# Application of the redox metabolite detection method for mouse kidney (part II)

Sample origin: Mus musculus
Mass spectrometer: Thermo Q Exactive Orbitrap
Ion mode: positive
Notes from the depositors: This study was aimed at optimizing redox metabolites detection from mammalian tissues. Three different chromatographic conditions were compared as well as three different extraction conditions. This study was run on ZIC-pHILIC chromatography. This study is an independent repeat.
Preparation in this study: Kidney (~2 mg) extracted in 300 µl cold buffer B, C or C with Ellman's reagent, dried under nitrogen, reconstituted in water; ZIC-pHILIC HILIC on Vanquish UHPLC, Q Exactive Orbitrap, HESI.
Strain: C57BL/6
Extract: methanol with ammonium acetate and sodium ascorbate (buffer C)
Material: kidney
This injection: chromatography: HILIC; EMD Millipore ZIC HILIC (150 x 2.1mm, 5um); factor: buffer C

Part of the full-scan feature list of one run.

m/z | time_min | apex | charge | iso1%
127.050 | 6.94 | 2.4e6 | 1 | 6
72.081 | 6.94 | 1.6e6 | - | -
170.092 | 7.07 | 1.6e8 | 1 | 7
124.087 | 7.07 | 7.2e6 | 1 | 7
130.086 | 7.07 | 5.7e6 | 1 | 6
177.087 | 7.07 | 2.0e6 | 1 | 7
395.097 | 7.07 | 2.0e6 | 1 | 20
171.090 | 7.09 | 1.7e6 | 1 | 7
304.175 | 7.12 | 7.6e6 | 1 | 15
72.081 | 7.12 | 2.9e6 | 1 | 5
306.081 | 7.17 | 1.4e6 | 1 | 13
244.094 | 7.24 | 9.9e6 | 1 | 8
284.099 | 7.24 | 8.2e6 | 1 | 10
152.057 | 7.24 | 2.9e6 | 1 | 6
234.043 | 7.24 | 1.5e6 | - | -
263.076 | 7.24 | 1.3e6 | 1 | 9
786.165 | 7.26 | 9.1e6 | 1 | 34
133.061 | 7.29 | 1.7e6 | - | -
70.065 | 7.34 | 2.0e6 | - | -
192.123 | 7.34 | 1.9e6 | 1 | 10
394.164 | 7.36 | 4.4e6 | 1 | 16
117.074 | 7.39 | 5.7e6 | 1 | 3
225.072 | 7.39 | 2.3e6 | 1 | 7
206.045 | 7.39 | 1.4e6 | 1 | 16
116.071 | 7.41 | 9.4e7 | 1 | 0
122.084 | 7.44 | 8.9e6 | - | -
133.061 | 7.49 | 3.3e6 | 1 | 4
143.081 | 7.49 | 2.2e6 | - | -
115.050 | 7.49 | 1.9e6 | - | -
170.092 | 7.51 | 3.3e7 | - | -
160.097 | 7.51 | 4.6e6 | 1 | 9
165.055 | 7.51 | 3.2e6 | 1 | 9
198.089 | 7.51 | 2.3e6 | 1 | 7
182.081 | 7.54 | 2.0e7 | 1 | 10
189.123 | 7.56 | 6.3e6 | 1 | 10
192.108 | 7.56 | 2.0e6 | - | -
136.076 | 7.56 | 1.9e6 | 1 | 11
163.053 | 7.66 | 4.7e6 | - | -
219.134 | 7.66 | 2.3e6 | 1 | 10
275.160 | 7.66 | 2.2e6 | 1 | 12
269.149 | 7.66 | 1.5e6 | 1 | 18
143.081 | 7.71 | 2.1e7 | 1 | 7
146.081 | 7.73 | 4.2e6 | 1 | 8
255.134 | 7.73 | 3.3e6 | 1 | 12
174.033 | 7.73 | 2.9e6 | - | -
161.092 | 7.76 | 5.4e6 | - | -
279.101 | 7.76 | 2.5e6 | - | -
229.154 | 7.78 | 1.8e6 | - | -
74.096 | 7.81 | 6.2e6 | - | -
304.139 | 7.86 | 9.9e6 | 1 | 13
162.118 | 7.86 | 6.5e6 | - | -
162.169 | 7.86 | 2.1e6 | - | -
252.053 | 7.86 | 1.4e6 | 1 | 15
371.113 | 7.88 | 1.0e7 | 1 | 14
290.159 | 7.88 | 7.0e6 | 1 | 15
162.123 | 7.88 | 2.5e6 | - | -
162.099 | 7.88 | 1.5e6 | - | -
163.109 | 7.91 | 5.1e6 | - | -
244.129 | 7.93 | 1.3e6 | - | -
162.112 | 7.95 | 1.5e9 | 1 | 8
160.133 | 8.03 | 1.9e8 | 1 | 9
146.117 | 8.03 | 3.8e7 | 1 | 9
162.107 | 8.03 | 8.8e6 | - | -
74.096 | 8.03 | 6.8e6 | - | -
385.128 | 8.05 | 2.9e7 | 1 | 16
166.053 | 8.05 | 4.7e6 | - | -
122.027 | 8.05 | 4.4e6 | - | -
247.128 | 8.05 | 2.5e6 | 1 | 15
198.089 | 8.08 | 1.9e6 | - | -
175.108 | 8.10 | 2.5e7 | 1 | 7
129.066 | 8.10 | 3.0e6 | 1 | 6
270.064 | 8.10 | 1.8e6 | - | -
247.057 | 8.15 | 4.1e6 | 1 | 7
261.144 | 8.15 | 2.1e6 | 1 | 15
343.161 | 8.15 | 1.5e6 | - | -
365.174 | 8.17 | 3.2e6 | 1 | 20
129.066 | 8.17 | 2.5e6 | 1 | 7
203.139 | 8.17 | 1.3e6 | 1 | 13
118.086 | 8.20 | 8.2e6 | - | -
259.092 | 8.22 | 6.1e6 | 1 | 11
122.027 | 8.25 | 7.3e6 | 1 | 3
314.182 | 8.25 | 4.7e6 | 1 | 14
574.095 | 8.30 | 7.1e6 | 1 | 18
174.040 | 8.30 | 1.6e6 | - | -
276.144 | 8.32 | 1.5e7 | 1 | 12
201.016 | 8.35 | 1.8e6 | 1 | 5
205.068 | 8.40 | 1.3e7 | 1 | 6
262.128 | 8.40 | 4.3e6 | 1 | 12
137.046 | 8.40 | 2.7e6 | - | -
204.123 | 8.40 | 2.3e6 | - | -
162.076 | 8.40 | 1.9e6 | - | -
162.112 | 8.50 | 2.6e8 | 1 | 8
118.086 | 8.50 | 2.0e8 | 1 | 5
204.123 | 8.50 | 2.8e7 | - | -
160.133 | 8.50 | 2.5e7 | 1 | 9
137.046 | 8.50 | 2.4e7 | - | -
170.092 | 8.50 | 1.7e7 | 1 | 7
116.071 | 8.50 | 9.4e6 | - | -
212.095 | 8.50 | 6.8e6 | - | -
146.117 | 8.50 | 5.6e6 | - | -
